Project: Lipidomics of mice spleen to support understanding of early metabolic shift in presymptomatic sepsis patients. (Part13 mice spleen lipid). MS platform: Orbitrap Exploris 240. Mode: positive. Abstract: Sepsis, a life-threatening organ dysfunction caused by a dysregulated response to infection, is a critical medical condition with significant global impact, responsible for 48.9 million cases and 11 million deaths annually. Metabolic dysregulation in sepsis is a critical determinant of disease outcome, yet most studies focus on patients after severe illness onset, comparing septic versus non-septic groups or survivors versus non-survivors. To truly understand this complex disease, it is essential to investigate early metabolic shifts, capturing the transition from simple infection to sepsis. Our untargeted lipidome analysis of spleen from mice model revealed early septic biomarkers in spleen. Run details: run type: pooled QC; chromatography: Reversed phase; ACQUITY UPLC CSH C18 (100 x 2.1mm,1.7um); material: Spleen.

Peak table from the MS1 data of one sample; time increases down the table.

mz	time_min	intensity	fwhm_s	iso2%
654.247	6.46	5.8e6	4	37
788.232	6.46	1.5e6	5	-
789.233	6.46	1.4e6	5	-
1014.248	6.46	1.2e6	6	76
804.263	6.46	9.1e5	6	-
805.264	6.46	7.7e5	5	32
630.215	6.47	2.7e6	8	-
522.151	6.47	1.6e6	7	33
647.145	6.48	8.4e5	5	43
804.161	6.48	8.0e5	7	-
802.247	6.48	5.4e5	5	-
743.173	6.49	8.5e5	5	-
892.257	6.51	4.0e6	7	-
893.258	6.51	3.8e6	7	42
519.139	6.51	3.2e6	9	31
446.121	6.51	1.1e6	10	-
856.587	6.51	8.3e5	10	-
744.174	6.51	7.4e5	5	-
842.198	6.51	7.3e5	4	-
972.167	6.51	6.5e5	5	-
1062.216	6.51	5.8e5	7	-
670.240	6.52	2.0e6	27	-
780.230	6.52	1.2e6	21	-
1065.214	6.52	5.4e5	3	-
734.242	6.53	5.2e6	10	-
593.158	6.53	2.7e6	7	-
671.241	6.53	1.4e6	10	-
740.559	6.53	1.2e6	7	-
974.167	6.53	5.0e5	5	-
764.521	6.54	5.1e6	14	-
716.229	6.54	2.6e6	9	-
718.229	6.54	1.2e6	6	-
728.140	6.54	9.5e5	9	-
746.220	6.54	7.0e5	8	-
832.294	6.54	5.3e5	10	-
769.140	6.55	2.3e6	7	55
727.235	6.55	1.6e6	7	-
655.142	6.55	1.1e6	6	-
227.449	6.55	6.5e5	7	-
871.569	6.55	6.3e5	10	-
